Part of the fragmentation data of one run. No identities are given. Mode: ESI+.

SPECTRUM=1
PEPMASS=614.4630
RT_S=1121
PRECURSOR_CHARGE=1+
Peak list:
{66.8840, 13.2%}
{80.9700, 12.1%}
{85.0890, 9.4%}
{89.0310, 29.5%}
{95.0100, 19.7%}
{97.0900, 7.8%}
{104.0470, 7.1%}
{109.0770, 18.4%}
{112.9920, 8.1%}
{133.1060, 27.1%}
{136.9950, 7.8%}
{141.1020, 10.7%}
{155.0501, 8.3%}
{173.0710, 8.6%}
{177.0671, 9.4%}
{183.0670, 8.1%}
{327.1330, 40.1%}
{331.2081, 6.9%}
{341.2460, 97.1%}
{354.9641, 6.7%}
{357.0980, 7.3%}
{425.2500, 59.1%}
{439.3590, 42.5%}
{453.3911, 7.0%}
{467.3980, 100.0%}
{472.4630, 12.1%}
{579.4841, 9.5%}
{596.4020, 11.2%}

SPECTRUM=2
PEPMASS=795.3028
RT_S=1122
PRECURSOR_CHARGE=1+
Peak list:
{78.9730, 22.8%}
{83.0431, 27.3%}
{85.0941, 14.4%}
{97.0020, 10.1%}
{100.9370, 9.1%}
{109.1380, 17.6%}
{147.0680, 10.3%}
{164.9271, 10.2%}
{184.0790, 100.0%}
{197.0620, 9.5%}
{226.2431, 22.8%}
{228.2891, 12.7%}
{282.2960, 18.6%}
{324.3130, 9.4%}
{355.3151, 11.5%}
{368.3600, 38.0%}
{389.0641, 11.1%}
{394.4020, 12.9%}
{443.2991, 11.6%}
{481.1490, 11.5%}
{490.0020, 40.9%}
{491.1460, 16.5%}
{539.3450, 11.4%}
{591.1730, 13.0%}
{633.3100, 12.4%}
{651.6210, 30.8%}
{746.8990, 10.9%}
{777.3831, 13.3%}

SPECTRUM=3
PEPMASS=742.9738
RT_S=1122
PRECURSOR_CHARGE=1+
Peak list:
{81.0931, 8.1%}
{184.0661, 100.0%}
{185.0761, 12.1%}
{265.2350, 9.0%}
{355.8501, 10.9%}
{383.6710, 8.1%}
{410.7870, 17.7%}
{411.6581, 33.5%}
{412.1840, 7.9%}
{426.4490, 12.5%}
{426.7770, 17.0%}
{427.8210, 8.9%}
{440.7770, 15.8%}
{453.7120, 32.8%}
{469.0611, 8.2%}
{487.1990, 8.1%}
{495.8510, 68.6%}
{510.1571, 9.3%}
{510.7931, 61.6%}
{511.2080, 9.1%}
{524.8980, 8.3%}
{537.5930, 10.5%}
{537.9340, 87.2%}
{577.8701, 21.2%}
{619.5830, 9.9%}
{619.9730, 67.5%}
{644.3481, 7.8%}
{669.2800, 11.3%}

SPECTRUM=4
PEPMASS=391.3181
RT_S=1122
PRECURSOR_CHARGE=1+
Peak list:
{56.9701, 15.9%}
{70.9800, 17.0%}
{148.9841, 100.0%}
{166.9880, 9.7%}

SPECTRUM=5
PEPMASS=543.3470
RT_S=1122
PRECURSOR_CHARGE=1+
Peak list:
{86.0490, 3.9%}
{87.9920, 4.3%}
{102.0730, 6.5%}
{104.0820, 22.6%}
{123.1300, 5.3%}
{142.1040, 6.8%}
{146.9900, 5.7%}
{165.0161, 3.7%}
{183.9881, 9.0%}
{245.1790, 4.8%}
{263.1400, 6.1%}
{319.0190, 3.8%}
{321.2631, 6.3%}
{341.3100, 8.2%}
{342.1731, 4.1%}
{343.2451, 4.4%}
{375.1660, 6.9%}
{389.1320, 4.0%}
{431.1870, 61.7%}
{459.2681, 4.8%}
{469.1200, 6.5%}
{469.5090, 11.8%}
{473.2370, 12.8%}
{483.1480, 4.3%}
{483.4630, 5.4%}
{484.2900, 42.9%}
{487.3610, 100.0%}
{525.3721, 19.8%}

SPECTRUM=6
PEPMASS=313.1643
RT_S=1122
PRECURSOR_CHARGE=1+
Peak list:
{56.9521, 4.9%}
{91.1001, 100.0%}
{99.0730, 3.9%}
{148.9731, 45.1%}
{225.0370, 2.6%}

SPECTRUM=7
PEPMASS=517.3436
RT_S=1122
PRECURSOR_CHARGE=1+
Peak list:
{102.1290, 2.3%}
{331.1711, 21.5%}
{386.8881, 4.4%}
{387.3080, 100.0%}
{405.3160, 38.9%}
{443.3250, 69.3%}
{461.3300, 90.0%}
{499.3741, 6.6%}

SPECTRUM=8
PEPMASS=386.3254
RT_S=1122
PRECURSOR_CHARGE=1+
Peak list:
{56.9271, 24.7%}
{71.0090, 17.4%}
{73.0081, 22.1%}
{74.0001, 32.3%}
{83.0481, 17.3%}
{90.9921, 28.2%}
{95.0660, 15.8%}
{97.0630, 15.8%}
{99.1000, 16.1%}
{102.1270, 23.5%}
{120.0980, 21.9%}
{123.0860, 15.6%}
{149.0130, 32.4%}
{166.9200, 16.7%}
{221.0150, 19.3%}
{222.1540, 33.5%}
{225.0000, 71.6%}
{226.0440, 100.0%}
{227.1130, 16.2%}
{239.1210, 34.3%}
{240.0790, 37.7%}
{284.3521, 80.0%}
{296.0981, 20.7%}
{300.1330, 37.5%}
{301.2180, 16.5%}
{324.3260, 42.6%}
{368.2830, 25.8%}
{369.3860, 21.5%}

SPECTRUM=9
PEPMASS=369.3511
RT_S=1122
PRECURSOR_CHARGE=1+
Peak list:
{57.0241, 22.9%}
{71.0390, 27.8%}
{73.0401, 34.8%}
{81.0420, 9.6%}
{83.0610, 13.0%}
{91.0300, 30.0%}
{95.1191, 13.7%}
{101.0190, 49.1%}
{109.1131, 10.1%}
{110.1151, 6.8%}
{111.0841, 92.5%}
{129.0421, 100.0%}
{135.1480, 7.7%}
{136.0720, 8.1%}
{147.0350, 51.8%}
{148.0760, 18.0%}
{149.0311, 17.7%}
{150.1310, 7.3%}
{151.0910, 7.2%}
{161.1410, 8.3%}
{162.0870, 16.1%}
{167.0510, 8.9%}
{176.1210, 6.8%}
{269.0170, 7.0%}
{285.0500, 51.4%}
{301.0350, 12.5%}
{355.0660, 20.5%}
{357.8330, 15.4%}

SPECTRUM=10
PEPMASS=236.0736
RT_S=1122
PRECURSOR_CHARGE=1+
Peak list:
{54.9820, 2.3%}
{55.8920, 13.9%}
{56.9291, 22.8%}
{58.0460, 10.0%}
{58.9410, 2.6%}
{76.9060, 7.9%}
{95.0560, 35.0%}
{102.0430, 2.7%}
{104.0590, 19.5%}
{105.0331, 8.5%}
{113.1210, 2.5%}
{122.9720, 3.1%}
{133.0391, 8.0%}
{135.0870, 9.1%}
{137.0630, 2.1%}
{140.9780, 40.6%}
{142.9501, 2.5%}
{148.0860, 2.8%}
{159.0171, 2.7%}
{162.0801, 2.3%}
{171.0251, 4.0%}
{175.9410, 2.5%}
{179.1411, 13.4%}
{180.0780, 24.7%}
{218.1030, 6.7%}
{219.0860, 100.0%}
{220.2070, 2.6%}
{221.0691, 2.4%}

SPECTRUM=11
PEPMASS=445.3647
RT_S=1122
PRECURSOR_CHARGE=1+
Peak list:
{56.9520, 10.3%}
{71.0760, 12.2%}
{73.0380, 14.2%}
{81.0340, 2.5%}
{91.0971, 11.6%}
{121.1220, 7.4%}
{122.1630, 3.6%}
{123.0640, 2.9%}
{139.0511, 15.4%}
{140.0901, 6.0%}
{148.9890, 14.7%}
{167.0540, 10.3%}
{184.0741, 2.5%}
{185.1010, 30.8%}
{186.1001, 18.3%}
{203.1501, 100.0%}
{204.1100, 73.8%}
{205.0491, 2.7%}
{225.0511, 2.9%}
{239.0790, 2.4%}
{316.2390, 2.8%}
{324.7950, 2.7%}
{325.1201, 2.7%}
{340.9200, 9.8%}
{358.9660, 54.5%}
{389.2830, 5.8%}
{427.2751, 2.9%}
{445.3590, 44.7%}

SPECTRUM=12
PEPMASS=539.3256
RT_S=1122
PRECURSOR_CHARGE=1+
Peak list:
{81.0440, 2.1%}
{102.1041, 2.2%}
{123.1111, 15.5%}
{283.2710, 10.8%}
{300.3200, 4.0%}
{340.3770, 100.0%}
{366.3380, 4.0%}

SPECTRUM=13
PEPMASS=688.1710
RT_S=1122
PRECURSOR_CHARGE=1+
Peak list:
{66.9890, 3.0%}
{68.9070, 5.7%}
{81.0460, 6.8%}
{83.0270, 18.9%}
{85.0500, 3.4%}
{93.0681, 9.0%}
{95.0630, 10.3%}
{97.1140, 14.9%}
{107.0461, 5.2%}
{109.0731, 6.2%}
{111.1210, 4.3%}
{121.0480, 4.0%}
{133.0561, 4.1%}
{148.9550, 8.5%}
{154.1990, 3.0%}
{167.1810, 17.6%}
{184.0430, 34.4%}
{192.0641, 3.4%}
{210.1400, 100.0%}
{227.1370, 7.4%}
{310.2581, 24.7%}
{415.2310, 3.3%}
{489.6690, 3.0%}
{490.0010, 20.5%}
{490.4561, 6.2%}
{534.0610, 9.9%}
{644.2300, 4.5%}
{670.2560, 6.1%}

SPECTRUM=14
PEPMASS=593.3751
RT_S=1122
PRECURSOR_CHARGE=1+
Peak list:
{407.2501, 3.8%}
{425.2860, 8.9%}
{463.2970, 6.5%}
{480.8751, 3.3%}
{481.3310, 100.0%}
{537.3420, 54.8%}

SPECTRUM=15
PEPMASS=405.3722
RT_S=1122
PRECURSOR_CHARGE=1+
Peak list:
{56.9780, 34.1%}
{66.9791, 33.9%}
{69.0491, 22.7%}
{71.0211, 34.9%}
{81.0820, 67.1%}
{83.0770, 30.7%}
{95.0551, 81.7%}
{97.0761, 37.3%}
{109.1170, 46.9%}
{111.1441, 20.2%}
{119.1100, 14.5%}
{121.0640, 19.5%}
{123.1371, 49.4%}
{135.1021, 19.1%}
{137.0181, 35.9%}
{149.1030, 42.3%}
{151.1580, 33.3%}
{165.1560, 19.8%}
{173.0870, 19.0%}
{237.1990, 17.0%}
{274.9270, 50.1%}
{293.2000, 51.8%}
{307.3241, 24.9%}
{321.2530, 28.9%}
{331.1400, 100.0%}
{335.3260, 17.5%}
{349.2610, 70.0%}
{387.3951, 82.9%}

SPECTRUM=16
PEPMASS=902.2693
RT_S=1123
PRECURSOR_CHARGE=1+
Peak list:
{81.0920, 20.4%}
{83.0970, 12.2%}
{95.0720, 21.6%}
{97.1010, 10.7%}
{109.0841, 31.6%}
{111.9951, 10.7%}
{123.0720, 15.1%}
{126.0870, 15.0%}
{135.0470, 13.5%}
{140.0460, 13.7%}
{154.0711, 8.8%}
{168.1140, 26.2%}
{181.9041, 11.7%}
{196.0700, 9.4%}
{224.1550, 60.1%}
{226.2401, 20.2%}
{238.2101, 77.3%}
{240.2060, 71.0%}
{248.2181, 23.5%}
{264.2370, 10.6%}
{266.0930, 20.1%}
{270.0870, 62.5%}
{280.2920, 100.0%}
{282.2960, 70.9%}
{284.0571, 50.2%}
{306.1610, 34.1%}
{324.2941, 94.4%}
{528.4450, 11.5%}

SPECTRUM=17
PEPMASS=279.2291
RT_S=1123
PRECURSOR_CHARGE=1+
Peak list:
{56.9891, 20.0%}
{58.0240, 9.4%}
{58.9191, 4.2%}
{66.9781, 6.2%}
{68.9990, 7.8%}
{70.0151, 3.2%}
{71.0500, 4.6%}
{81.0270, 8.4%}
{82.9500, 4.8%}
{83.9750, 3.3%}
{92.9881, 5.0%}
{95.0530, 10.7%}
{96.0360, 6.0%}
{97.0341, 4.6%}
{100.9430, 7.8%}
{109.0180, 8.0%}
{111.0060, 3.5%}
{119.1240, 4.6%}
{123.0970, 3.4%}
{136.1201, 3.7%}
{149.0150, 91.0%}
{149.9700, 100.0%}
{167.9641, 4.4%}
{207.1471, 10.0%}
{221.1670, 2.7%}
{245.2300, 3.3%}
{262.2130, 6.5%}
{263.2050, 3.1%}

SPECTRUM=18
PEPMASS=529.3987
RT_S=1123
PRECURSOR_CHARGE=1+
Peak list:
{60.0040, 2.3%}
{66.9670, 3.9%}
{71.0780, 2.9%}
{83.0711, 2.9%}
{85.0030, 5.2%}
{86.0270, 5.9%}
{89.0920, 2.5%}
{95.0220, 3.6%}
{104.1141, 65.3%}
{111.0340, 3.1%}
{112.9890, 3.0%}
{125.0130, 2.8%}
{133.0220, 3.3%}
{155.0730, 5.5%}
{158.9180, 4.3%}
{173.1211, 6.2%}
{184.0930, 100.0%}
{194.9121, 2.6%}
{229.0680, 17.6%}
{339.3000, 23.7%}
{416.2980, 5.1%}
{451.3141, 2.4%}
{457.4990, 2.8%}
{472.1510, 4.0%}
{472.5120, 3.3%}
{475.3620, 7.6%}
{493.4030, 55.3%}
{510.3430, 18.3%}

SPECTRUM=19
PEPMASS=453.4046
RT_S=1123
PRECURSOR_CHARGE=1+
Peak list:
{56.9070, 5.0%}
{67.0831, 4.6%}
{69.0201, 5.9%}
{71.0620, 3.4%}
{81.0431, 7.9%}
{83.1010, 5.2%}
{84.9901, 4.8%}
{95.0441, 15.7%}
{96.0550, 3.4%}
{97.0560, 2.8%}
{100.0820, 2.6%}
{102.1031, 3.6%}
{109.0670, 6.1%}
{111.1270, 3.0%}
{121.0531, 2.4%}
{123.1550, 6.0%}
{154.1200, 5.4%}
{179.1070, 4.6%}
{209.1320, 2.8%}
{210.1080, 4.1%}
{226.1880, 2.5%}
{239.1680, 2.8%}
{283.2921, 11.2%}
{340.3200, 100.0%}
{389.4390, 2.6%}
{397.2631, 3.6%}
{417.4320, 11.5%}
{435.2940, 18.2%}

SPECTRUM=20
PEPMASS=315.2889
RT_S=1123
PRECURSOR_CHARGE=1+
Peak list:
{54.9701, 7.2%}
{57.0210, 39.6%}
{67.0600, 4.2%}
{69.0311, 11.6%}
{71.0161, 29.3%}
{81.0540, 19.8%}
{83.0671, 8.0%}
{85.0931, 6.3%}
{91.0891, 8.3%}
{92.0720, 4.5%}
{93.0641, 6.8%}
{94.9820, 11.9%}
{97.0630, 15.0%}
{107.0591, 4.1%}
{109.1011, 5.6%}
{111.0760, 7.9%}
{121.0810, 37.8%}
{131.1230, 5.2%}
{139.0990, 77.6%}
{149.0121, 13.5%}
{157.1210, 4.9%}
{159.0851, 6.8%}
{167.0520, 3.9%}
{173.0870, 4.5%}
{185.1021, 26.2%}
{187.1540, 6.4%}
{203.0981, 100.0%}
{297.2220, 8.0%}

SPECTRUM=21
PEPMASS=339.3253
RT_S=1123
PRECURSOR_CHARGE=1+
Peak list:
{54.9600, 9.2%}
{57.0010, 30.0%}
{67.0010, 5.9%}
{69.0421, 20.3%}
{71.0041, 11.4%}
{81.0480, 16.2%}
{83.0570, 24.2%}
{93.1130, 4.5%}
{95.0670, 19.1%}
{97.1180, 26.9%}
{101.0230, 3.7%}
{109.0810, 11.7%}
{111.0340, 14.5%}
{121.0501, 13.3%}
{123.1430, 6.7%}
{125.1480, 5.6%}
{133.0641, 6.5%}
{135.1230, 7.1%}
{147.0800, 4.1%}
{149.1270, 4.3%}
{163.0780, 4.6%}
{175.0450, 9.9%}
{177.0800, 3.9%}
{215.2000, 3.5%}
{227.1920, 7.2%}
{265.1091, 4.2%}
{283.1681, 100.0%}
{321.2831, 11.9%}

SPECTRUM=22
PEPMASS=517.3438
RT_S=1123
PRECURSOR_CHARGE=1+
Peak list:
{56.9660, 3.7%}
{104.1121, 43.0%}
{117.0831, 2.5%}
{147.0110, 7.0%}
{159.1091, 100.0%}
{184.0480, 2.9%}
{265.2470, 8.9%}
{313.2810, 6.4%}
{331.2260, 2.7%}
{332.1790, 4.6%}
{340.3160, 3.1%}
{381.3670, 92.1%}
{387.2010, 11.7%}
{388.2510, 32.0%}
{405.2390, 4.8%}
{406.2340, 9.9%}
{441.3340, 2.9%}
{443.2560, 3.2%}
{444.3670, 25.2%}
{459.3200, 67.2%}
{461.3050, 5.5%}
{462.2971, 34.9%}
{500.3670, 4.6%}

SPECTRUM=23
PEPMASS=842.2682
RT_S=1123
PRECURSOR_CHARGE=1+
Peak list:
{104.0700, 23.9%}
{184.0800, 94.1%}
{250.3041, 17.6%}
{291.2131, 24.2%}
{320.2070, 34.6%}
{350.2681, 30.2%}
{358.9860, 20.4%}
{386.8450, 21.5%}
{428.8881, 17.8%}
{525.1940, 19.1%}
{571.8680, 72.8%}
{584.6451, 26.4%}
{656.1541, 39.2%}
{656.5320, 21.5%}
{659.4821, 19.7%}
{670.0881, 100.0%}
{682.1730, 18.4%}
{683.8470, 22.9%}
{686.1600, 42.1%}
{686.6280, 30.5%}
{698.2420, 18.8%}
{700.2690, 44.7%}
{712.0251, 46.0%}
{712.4200, 33.0%}
{726.2861, 23.2%}
{754.2980, 66.7%}
{804.3420, 21.8%}
{824.4590, 37.8%}

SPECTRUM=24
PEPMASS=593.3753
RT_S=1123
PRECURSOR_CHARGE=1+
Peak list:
{184.0540, 4.6%}
{408.2590, 3.6%}
{425.0891, 3.6%}
{426.2700, 7.2%}
{464.2111, 6.3%}
{481.2820, 26.9%}
{482.3050, 100.0%}
{537.3450, 9.1%}
{538.3621, 61.3%}

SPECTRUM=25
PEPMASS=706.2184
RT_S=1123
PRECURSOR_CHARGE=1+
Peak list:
{69.0180, 23.6%}
{71.0111, 4.2%}
{97.1250, 20.5%}
{111.0520, 11.2%}
{122.9480, 6.0%}
{126.0720, 6.2%}
{140.0410, 4.3%}
{181.0700, 4.5%}
{183.9990, 61.8%}
{184.8750, 6.8%}
{228.1140, 8.5%}
{314.8780, 3.5%}
{384.2990, 3.9%}
{417.2500, 3.9%}
{423.4261, 5.9%}
{489.9641, 100.0%}
{490.5871, 4.7%}
{497.8031, 4.6%}
{504.9930, 4.0%}
{527.0640, 3.5%}
{533.7220, 19.5%}
{534.1190, 29.9%}
{548.3290, 7.4%}
{582.1711, 6.4%}
{582.9270, 4.9%}
{622.0880, 5.6%}
{647.4290, 3.7%}
{688.2580, 54.4%}

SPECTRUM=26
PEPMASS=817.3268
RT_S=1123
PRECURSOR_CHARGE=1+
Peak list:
{70.9760, 4.8%}
{81.0580, 4.2%}
{86.0201, 100.0%}
{87.0091, 7.3%}
{94.9791, 3.8%}
{109.0391, 7.5%}
{111.9410, 6.2%}
{123.1490, 3.7%}
{129.9531, 14.1%}
{152.0241, 3.4%}
{184.0600, 17.3%}
{219.2580, 17.1%}
{261.0960, 9.0%}
{264.2660, 4.2%}
{265.2991, 6.0%}
{295.2701, 4.5%}
{308.3130, 5.1%}
{419.0260, 3.7%}
{419.3350, 5.2%}
{486.0670, 5.7%}
{517.9211, 6.3%}
{530.0861, 3.2%}
{539.4850, 5.3%}
{567.8450, 3.2%}
{570.0530, 4.6%}
{586.0970, 5.8%}
{611.5390, 3.3%}
{617.2640, 3.9%}

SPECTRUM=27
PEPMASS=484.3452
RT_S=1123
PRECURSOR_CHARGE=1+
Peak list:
{71.0720, 9.7%}
{81.0591, 75.2%}
{85.0040, 10.2%}
{88.0361, 8.6%}
{89.0621, 11.4%}
{95.0080, 20.6%}
{97.0270, 10.0%}
{102.0750, 16.0%}
{109.0960, 14.7%}
{123.0770, 25.4%}
{125.1190, 11.2%}
{133.0880, 8.3%}
{135.1420, 11.2%}
{147.0890, 14.0%}
{161.0420, 9.1%}
{163.0390, 9.1%}
{189.0280, 8.9%}
{201.0660, 10.5%}
{203.1060, 8.5%}
{215.1150, 9.7%}
{284.2320, 18.1%}
{285.2690, 18.9%}
{369.4101, 99.1%}
{428.2980, 27.5%}
{431.3740, 17.5%}
{449.3500, 9.2%}
{466.3340, 12.2%}
{484.3500, 100.0%}

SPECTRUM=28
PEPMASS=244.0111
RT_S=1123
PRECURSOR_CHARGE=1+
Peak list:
{54.9601, 84.4%}
{56.9910, 7.9%}
{57.9500, 6.1%}
{68.9520, 11.7%}
{72.9010, 24.4%}
{81.0410, 8.4%}
{83.0441, 100.0%}
{84.9730, 8.5%}
{95.0411, 7.4%}
{97.0830, 7.1%}
{106.9180, 7.3%}
{109.1000, 6.2%}
{112.0240, 10.3%}
{114.0410, 5.5%}
{121.0680, 8.9%}
{123.1030, 5.0%}
{131.9490, 6.4%}
{135.1161, 5.1%}
{141.0311, 7.2%}
{144.0260, 7.5%}
{159.9070, 32.2%}
{162.0650, 8.3%}
{163.0650, 6.1%}
{187.9950, 16.1%}
{191.1620, 5.6%}
{198.0191, 6.5%}
{216.0760, 15.9%}
{226.0641, 13.6%}

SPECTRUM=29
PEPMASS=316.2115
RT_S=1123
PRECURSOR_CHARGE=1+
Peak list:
{54.9230, 10.4%}
{56.9860, 59.3%}
{57.9980, 11.6%}
{71.0660, 26.2%}
{72.0520, 8.6%}
{81.0530, 20.9%}
{83.0451, 13.0%}
{84.1070, 12.0%}
{85.0800, 17.9%}
{95.0640, 13.1%}
{97.0450, 11.3%}
{102.1040, 47.9%}
{115.0540, 9.8%}
{121.1020, 9.1%}
{123.1440, 31.2%}
{139.0910, 26.0%}
{140.0421, 19.0%}
{148.9711, 8.7%}
{150.8730, 9.3%}
{159.0450, 20.8%}
{176.0060, 22.1%}
{186.1521, 11.7%}
{188.0010, 8.5%}
{202.9910, 14.3%}
{204.0600, 17.2%}
{216.0410, 100.0%}
{260.1901, 13.7%}
{298.2371, 16.1%}

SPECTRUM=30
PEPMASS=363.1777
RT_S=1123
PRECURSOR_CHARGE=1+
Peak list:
{56.9711, 52.5%}
{66.9340, 4.1%}
{81.0741, 10.9%}
{84.0361, 4.1%}
{85.1150, 5.9%}
{95.0860, 8.5%}
{97.0380, 7.3%}
{102.0650, 10.1%}
{109.1280, 9.2%}
{110.9670, 4.2%}
{121.0891, 6.8%}
{123.1360, 21.2%}
{133.1410, 4.3%}
{143.1391, 13.9%}
{148.9550, 100.0%}
{166.9550, 6.0%}
{184.1140, 7.6%}
{195.0770, 9.6%}
{202.1740, 15.0%}
{216.0740, 4.1%}
{233.1630, 4.6%}
{251.0800, 78.8%}
{284.7290, 5.0%}
{285.2101, 7.5%}
{307.1130, 51.2%}
{317.2720, 9.5%}
{335.2191, 5.9%}
{345.2820, 12.8%}

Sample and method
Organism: Homo sapiens
MS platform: Orbitrap Eclipse
Material: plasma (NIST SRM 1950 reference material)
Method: MS/MS in quadrupole linear ion trap
Study: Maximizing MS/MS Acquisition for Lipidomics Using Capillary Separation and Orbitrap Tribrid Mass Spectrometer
